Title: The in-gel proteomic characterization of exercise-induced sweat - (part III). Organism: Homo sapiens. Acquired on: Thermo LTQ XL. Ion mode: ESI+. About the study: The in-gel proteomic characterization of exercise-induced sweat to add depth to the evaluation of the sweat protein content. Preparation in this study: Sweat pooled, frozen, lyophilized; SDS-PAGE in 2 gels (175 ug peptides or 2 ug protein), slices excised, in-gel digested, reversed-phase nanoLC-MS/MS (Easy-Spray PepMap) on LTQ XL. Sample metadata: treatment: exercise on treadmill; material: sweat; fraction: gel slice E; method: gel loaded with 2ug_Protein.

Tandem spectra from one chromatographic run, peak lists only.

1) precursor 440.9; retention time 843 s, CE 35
strong (>30%): 411.2 191.0
medium (5-30%): 432.9 432.2 426.4 425.0 424.0 423.2 422.4 421.2 412.3 393.2 159.0
weak (<5%): 431.4 396.4 348.1 347.1 328.0 327.0 260.1 225.1 192.0

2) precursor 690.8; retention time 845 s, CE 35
strong (>30%): 672.8 672.0 597.0 576.1 555.0
medium (5-30%): 678.4 676.6 673.6 670.3 660.2 655.3 654.4 647.0 637.1 633.6 632.7 630.9 613.8 596.3 576.9 572.1 554.1

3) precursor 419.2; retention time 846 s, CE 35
strong (>30%): 324.9 291.1
medium (5-30%): 410.8 409.8 409.1 403.4 402.1 401.2 400.5 290.4 273.2 175.2 151.1
weak (<5%): 392.6 389.0 384.3 356.2 342.6 341.6 336.3 328.7 305.0

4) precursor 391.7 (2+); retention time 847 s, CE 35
strong (>30%): 505.3 383.4 382.7 374.1 372.9 136.1
medium (5-30%): 630.4 619.4 608.4 602.4 506.3 418.4 375.0 365.4 310.3 302.0 301.3 296.9 290.3 278.0 261.1 175.1

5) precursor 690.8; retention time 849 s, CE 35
strong (>30%): 672.9 672.1 596.8 576.9 575.9 555.1
medium (5-30%): 680.4 673.6 670.4 655.0 654.1 633.3 630.5 614.4 594.4 572.2 554.2 518.8
weak (<5%): 660.2 602.4 562.3 515.7

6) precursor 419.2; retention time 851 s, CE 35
strong (>30%): 291.2
medium (5-30%): 409.8 403.1 402.2 401.3 400.5 356.4 324.9 273.0 175.1 151.1
weak (<5%): 410.8 408.6 404.0 394.7 392.4 389.4 365.2 342.5 341.2 331.0 305.0

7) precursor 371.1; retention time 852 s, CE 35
strong (>30%): 355.1
medium (5-30%): 361.9 360.9 354.1 352.9 340.9
weak (<5%): 370.8 362.8 341.8 327.2 283.1 282.1 280.9 276.8 259.1 146.9 129.0

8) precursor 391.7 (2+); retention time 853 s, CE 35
strong (>30%): 505.3 383.4 382.7 374.0 310.4
medium (5-30%): 630.4 619.4 608.4 602.4 506.4 381.8 374.9 372.9 361.1 306.8 293.1 290.3 278.0 261.1 233.1 175.1 136.1

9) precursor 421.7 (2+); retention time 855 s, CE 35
strong (>30%): 397.8 307.0
medium (5-30%): 518.2 413.3 412.6 406.6 404.0 403.0 308.0 277.1
weak (<5%): 592.1 411.8 404.9 402.3 391.1 389.1 338.2 327.9 327.0 310.2 293.1 203.1

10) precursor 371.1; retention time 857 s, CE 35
strong (>30%): 355.1
medium (5-30%): 362.4 361.7 353.1 340.9
weak (<5%): 363.2 360.6 352.5 351.5 350.6 341.8 326.9 283.0 282.0 281.1 277.0 267.1 259.2 258.5 147.0 128.9

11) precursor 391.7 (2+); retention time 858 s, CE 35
strong (>30%): 505.3 383.1 374.1
medium (5-30%): 630.4 619.5 608.5 602.3 506.4 418.2 383.8 381.9 374.9 372.9 365.3 361.0 310.2 293.1 278.1 261.1 233.1 175.1 136.0

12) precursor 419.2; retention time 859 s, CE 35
strong (>30%): 291.1
medium (5-30%): 409.9 409.2 403.2 401.2 400.4 356.4 324.9 273.1 175.2 151.1
weak (<5%): 410.9 402.2 389.0 371.8 365.4 342.8 336.3 330.9 329.0 305.1 128.1

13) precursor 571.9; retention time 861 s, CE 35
strong (>30%): 555.1 479.0 459.1 458.5 445.4
medium (5-30%): 563.6 562.8 556.0 554.2 553.1 542.2 540.5 515.5 478.4 476.3 475.3 457.4 437.0 428.2 344.9
weak (<5%): 537.2 427.1

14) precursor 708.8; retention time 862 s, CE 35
strong (>30%): 595.0 593.9 572.9 572.1
medium (5-30%): 698.6 696.5 694.3 692.8 691.1 690.3 689.1 673.4 672.4 614.8 564.1
weak (<5%): 692.2 688.1 665.8 664.5 651.3 613.4 589.3

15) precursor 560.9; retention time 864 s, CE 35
strong (>30%): 543.1 542.2 467.0 447.2 446.5 433.1
medium (5-30%): 552.1 551.2 544.1 541.2 539.5 530.3 524.2 517.4 503.7 466.1 465.0 445.7 424.9 293.1 272.3 159.1

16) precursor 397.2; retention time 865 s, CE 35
strong (>30%): 379.0 147.0
medium (5-30%): 388.4 387.4 380.2 362.3 361.1 344.3 302.9 282.9 251.2 234.2 223.0 216.0 199.1 130.0 129.0
weak (<5%): 367.0 352.2 343.1 300.9 277.1

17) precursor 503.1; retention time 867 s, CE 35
strong (>30%): 485.0 415.1 280.9
medium (5-30%): 502.9 494.5 493.5 486.5 484.2 467.1 453.2 446.1 409.1 388.9 341.2 298.1 221.2
weak (<5%): 492.5 482.9 474.0 472.2 454.5 265.1

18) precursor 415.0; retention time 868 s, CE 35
strong (>30%): 405.4 327.1
medium (5-30%): 406.3 398.1 397.1 396.3 344.7 324.7 321.0 300.9
weak (<5%): 407.1 404.4 399.8 399.0 393.0 390.3 384.5 378.4 371.1 352.2 343.7 315.8

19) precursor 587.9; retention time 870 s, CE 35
strong (>30%): 578.5 570.9 570.2 569.2 544.6 492.8 473.9 473.1
medium (5-30%): 587.8 577.3 568.1 557.3 555.6 552.1 551.4 543.2 530.8 529.9 520.9 494.1 491.2 451.0

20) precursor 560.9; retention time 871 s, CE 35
strong (>30%): 551.6 543.1 542.3 503.4 467.1 466.4 447.0 446.0 433.3 424.9 293.2
medium (5-30%): 550.4 543.9 541.3 525.0 516.3 515.3 512.6 465.2 432.6 291.2 158.9

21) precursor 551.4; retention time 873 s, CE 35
strong (>30%): 533.3 423.2
medium (5-30%): 541.4 534.3 436.9 405.3 387.2 260.2
weak (<5%): 542.5 535.9 530.9 519.1 515.2 494.0 456.9 414.9 388.2 295.1 292.2 274.2 247.2 242.3

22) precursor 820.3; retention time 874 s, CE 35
strong (>30%): 802.4 790.4 760.4
medium (5-30%): 806.0 805.0 803.4 801.5 800.1 787.7 785.5 784.3 773.5 772.3 730.3 705.8 691.4 646.3 645.6 640.3 622.5 592.4 532.3

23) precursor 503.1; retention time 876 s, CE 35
strong (>30%): 485.0 281.1
medium (5-30%): 494.0 493.1 486.1 484.2 466.8 459.1 446.3 445.2 415.0 408.9 388.9 367.1 341.1 221.0
weak (<5%): 495.0 483.1 467.6 460.4 456.8 431.0

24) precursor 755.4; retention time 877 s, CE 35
strong (>30%): 737.1 641.0 619.1
medium (5-30%): 746.0 743.0 742.2 741.5 737.9 736.3 735.5 734.7 719.6 716.7 698.1 694.7 690.5 661.0 658.8 618.4 608.3 549.3 425.0

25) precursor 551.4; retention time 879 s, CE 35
strong (>30%): 533.4 423.3
medium (5-30%): 532.8 437.0 405.2 387.3 292.2 260.2
weak (<5%): 542.5 541.6 534.4 519.0 516.3 493.6 456.8 415.0 388.4 295.3 274.1 247.2 242.2 197.1

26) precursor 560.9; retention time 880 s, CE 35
strong (>30%): 551.5 543.2 542.2 503.5 467.0 447.1 446.2 433.3 293.1
medium (5-30%): 550.4 541.2 524.3 516.6 501.1 494.4 466.1 465.1 441.2 432.5 424.9 272.3 158.9

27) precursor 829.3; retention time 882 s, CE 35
strong (>30%): 813.7 812.5 811.5 810.6 768.2 589.2
medium (5-30%): 814.6 809.9 798.4 793.4 792.4 769.4 765.6 764.5 751.4 750.4 714.9 692.9 654.3 572.4 557.0 232.2

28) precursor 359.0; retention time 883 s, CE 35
strong (>30%): 340.9
medium (5-30%): 358.7 350.6 349.5 343.1 341.9 337.5 329.5 327.0 323.1 271.0 270.0 269.0 268.0
weak (<5%): 351.4 338.5 331.3 320.9 287.1 279.1 265.1 175.2

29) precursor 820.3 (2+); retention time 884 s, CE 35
strong (>30%): 803.8 802.5 801.9 790.4 772.3 760.4 646.3
medium (5-30%): 805.1 800.8 799.9 798.7 795.9 792.8 784.4 773.4 730.3 706.2 705.4 691.3 640.3 592.2 532.3

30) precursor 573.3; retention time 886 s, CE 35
strong (>30%): 445.3
medium (5-30%): 459.0
weak (<5%): 555.5 554.8 479.0 460.0 332.2 314.1 279.2

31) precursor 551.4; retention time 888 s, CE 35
strong (>30%): 533.4 423.3
medium (5-30%): 405.2 387.3 292.1 260.1
weak (<5%): 542.0 534.3 516.4 515.3 436.8 433.3 388.2 377.4 370.2 295.2 275.1 274.1 249.2 247.1 242.2 197.0

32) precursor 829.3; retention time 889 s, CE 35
strong (>30%): 813.7 812.5 811.4 810.4 768.4 589.3
medium (5-30%): 814.5 798.4 794.4 793.3 769.4 767.3 764.5 751.3 750.4 714.9 692.8 654.3 648.2 581.3 572.5 232.2

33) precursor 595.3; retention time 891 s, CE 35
strong (>30%): 577.2 353.2
medium (5-30%): 575.4 559.2 551.4 480.9 467.3 399.3 308.2 304.2 191.1
weak (<5%): 586.7 585.8 562.7 557.4 535.1 466.6 459.0 449.2 354.3 247.2 190.0

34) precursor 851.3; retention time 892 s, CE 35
strong (>30%): 833.3
medium (5-30%): 834.4 830.5 815.4 791.4 737.0 695.4 677.3 620.3
weak (<5%): 836.0 835.2 831.6 827.9 826.5 821.5 820.4 816.4 786.2 773.4 736.3 694.6 593.4

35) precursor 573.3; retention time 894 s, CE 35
strong (>30%): 445.3
medium (5-30%): 459.0 332.2
weak (<5%): 555.5 554.8 479.0 460.2 314.2 279.1

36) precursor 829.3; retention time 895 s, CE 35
strong (>30%): 814.6 814.0 813.2 812.4 811.4 810.4 768.2 589.4
medium (5-30%): 798.5 794.4 792.6 769.4 764.5 751.4 750.3 693.0 654.3 598.3 588.8 581.2 572.3 232.2

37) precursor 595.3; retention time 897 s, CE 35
strong (>30%): 577.4 353.2
medium (5-30%): 585.8 576.7 575.4 559.0 551.3 481.0 467.2 399.2 308.2 304.3 191.0
weak (<5%): 578.4 564.7 560.4 461.1 458.9 449.2 354.3 247.2 190.1

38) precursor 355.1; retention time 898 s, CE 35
strong (>30%): 267.0
medium (5-30%): 284.8
weak (<5%): 339.1 338.0 337.1 336.4 269.0

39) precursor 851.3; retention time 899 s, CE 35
strong (>30%): 833.5 695.3
medium (5-30%): 835.3 834.2 832.8 831.8 830.7 815.3 791.3 736.7 677.3 620.3
weak (<5%): 836.1 825.1 822.7 820.4 816.4 809.7 773.5 737.4 723.5 593.4

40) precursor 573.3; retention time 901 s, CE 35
strong (>30%): 445.3
medium (5-30%): 459.0
weak (<5%): 555.4 479.0 332.4 314.1 279.1

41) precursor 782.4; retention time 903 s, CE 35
strong (>30%): 765.4 764.4
medium (5-30%): 763.5 748.4 747.4 746.4 730.4 722.4 667.8 608.4 602.3 590.3 505.3 458.4
weak (<5%): 752.4 729.6 704.5 626.4 625.3 487.2 470.3 418.4

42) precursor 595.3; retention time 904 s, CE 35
strong (>30%): 577.4 575.4 353.2
medium (5-30%): 576.7 551.4 480.8 467.3 399.3 308.1 304.2 191.1
weak (<5%): 585.7 559.2 557.3 537.9 460.6 459.0 449.4 445.4 354.2 247.1 190.1

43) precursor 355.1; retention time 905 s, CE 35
strong (>30%): 267.0
medium (5-30%): 285.1
weak (<5%): 345.6 339.1 337.0 336.4 284.4 269.0

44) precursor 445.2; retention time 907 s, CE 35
strong (>30%): 317.1
medium (5-30%): 436.3 428.5 427.3 332.2 151.1
weak (<5%): 437.3 429.2 426.6 414.7 410.2 352.1 350.8 341.1 331.1 314.3 309.1 279.2 204.1 169.2

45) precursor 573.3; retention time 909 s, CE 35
strong (>30%): 445.2
medium (5-30%): 458.9
weak (<5%): 555.4 554.6 479.0 332.2 314.2 279.2

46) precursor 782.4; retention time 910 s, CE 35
strong (>30%): 765.5 764.5
medium (5-30%): 763.6 752.4 748.5 747.6 746.7 730.4 722.6 704.3 667.7 626.5 625.4 608.2 602.3 590.3 505.3 278.2
weak (<5%): 762.3 645.9 458.4 418.3

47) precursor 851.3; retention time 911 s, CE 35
strong (>30%): 833.3 695.2
medium (5-30%): 834.3 815.4 791.3 677.4 620.3
weak (<5%): 835.2 829.9 828.4 821.7 820.3 819.1 816.4 814.6 773.4 736.7 723.4 676.7 611.4 593.2

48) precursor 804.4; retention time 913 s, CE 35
strong (>30%): 786.4
medium (5-30%): 788.6 768.5 630.5
weak (<5%): 792.4 787.4 785.2 783.9 780.0 774.2 772.3 769.5 765.3 750.9 744.4 741.1 690.0 675.5 648.4 629.9

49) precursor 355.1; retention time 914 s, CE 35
strong (>30%): 267.0
medium (5-30%): 284.9
weak (<5%): 345.7 339.1 338.1 337.0 336.3 335.0 269.0

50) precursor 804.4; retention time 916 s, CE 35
strong (>30%): 786.5
medium (5-30%): 785.9 768.4 630.3
weak (<5%): 788.9 782.4 780.6 769.5 767.6 756.4 744.5 741.4 690.6 689.9 675.5 648.3

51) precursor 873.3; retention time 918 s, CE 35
strong (>30%): 855.4
medium (5-30%): 856.6 854.6 853.7 853.0 837.3 813.4 795.3 758.5 737.1 717.3 699.3
weak (<5%): 849.0 848.2 838.4 836.6 759.3 736.4 642.1 604.3 598.3 544.2

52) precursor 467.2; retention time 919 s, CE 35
strong (>30%): 449.2 423.3 225.0
medium (5-30%): 458.5 457.6 450.3 448.3 436.6 432.2 373.0 360.2 338.3 331.0 317.2 314.2 304.2 191.1
weak (<5%): 447.1 443.8 437.3 435.8 302.1

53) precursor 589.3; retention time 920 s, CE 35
strong (>30%): 571.3 545.4 475.0
medium (5-30%): 579.5 572.3 561.4 461.3 460.3 417.3 415.2 347.2
weak (<5%): 580.2 553.4 532.0 475.9 453.1 443.3 439.3 330.2 311.3 309.2 298.0

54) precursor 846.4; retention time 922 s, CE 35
strong (>30%): 829.5 828.5
medium (5-30%): 827.4 824.3 821.6 603.5
weak (<5%): 830.8 825.8 823.3 812.3 811.4 810.5 809.8 732.7 731.9 710.3 709.4 700.6 574.2 555.4 554.7 424.4

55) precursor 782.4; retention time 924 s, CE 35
strong (>30%): 765.4 764.4
medium (5-30%): 763.5 748.5 747.4 730.4 722.5 667.9 625.4 608.4 590.4 505.4
weak (<5%): 769.0 746.2 704.3 646.0 626.4 602.4 573.3 475.3 458.4 445.4

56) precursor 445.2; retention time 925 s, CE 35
strong (>30%): 317.1
medium (5-30%): 436.4 428.4 427.4 332.2 204.0 151.0
weak (<5%): 435.6 429.2 426.8 414.9 410.3 351.0 331.1 314.1 309.0 279.0 169.1

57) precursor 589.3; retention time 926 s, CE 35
strong (>30%): 571.3 545.3
medium (5-30%): 572.3 561.3 544.6 475.1 461.3 460.2 453.0 417.2 415.3 347.1
weak (<5%): 579.9 554.4 553.2 532.0 474.4 443.3 439.4 311.2 309.4 241.2

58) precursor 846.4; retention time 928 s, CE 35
strong (>30%): 829.6 828.8
medium (5-30%): 830.2 827.8 824.2 810.5 731.9 710.4 603.4 555.3
weak (<5%): 825.9 821.1 811.5 732.8 718.4 709.4 700.5 683.3 682.4 571.8 442.4 441.7

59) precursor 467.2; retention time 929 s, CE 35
strong (>30%): 449.3 225.1
medium (5-30%): 458.4 457.5 450.3 448.4 437.2 432.3 431.1 423.3 373.0 360.3 331.1 317.2 314.1 304.2 191.1
weak (<5%): 446.9 422.7 338.3 302.0 245.0

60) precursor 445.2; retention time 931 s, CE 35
strong (>30%): 317.2
medium (5-30%): 436.3 427.3 332.3 204.1 151.1
weak (<5%): 437.4 429.1 428.3 426.7 410.2 330.9 314.2 308.9 279.1

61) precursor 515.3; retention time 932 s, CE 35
strong (>30%): 498.4 497.3 481.5 480.4 257.1 242.0 175.1
medium (5-30%): 506.9 506.2 505.5 499.5 496.3 463.4 385.3 382.2 368.3 367.2 341.1 274.2 271.2 225.1 158.1

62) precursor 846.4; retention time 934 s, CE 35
strong (>30%): 829.5 828.7
medium (5-30%): 827.9 822.3 603.3
weak (<5%): 830.8 825.8 818.9 815.6 812.7 811.3 810.3 732.4 731.7 717.5 710.4 709.4 700.4 682.4 555.2 442.2 388.1

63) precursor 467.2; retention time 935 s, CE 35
strong (>30%): 449.3 423.3 225.1 191.1
medium (5-30%): 458.4 457.7 457.1 450.2 448.7 447.8 437.2 432.3 360.3 317.3 314.3 304.1
weak (<5%): 431.3 373.0 338.2 331.0 302.2 245.2
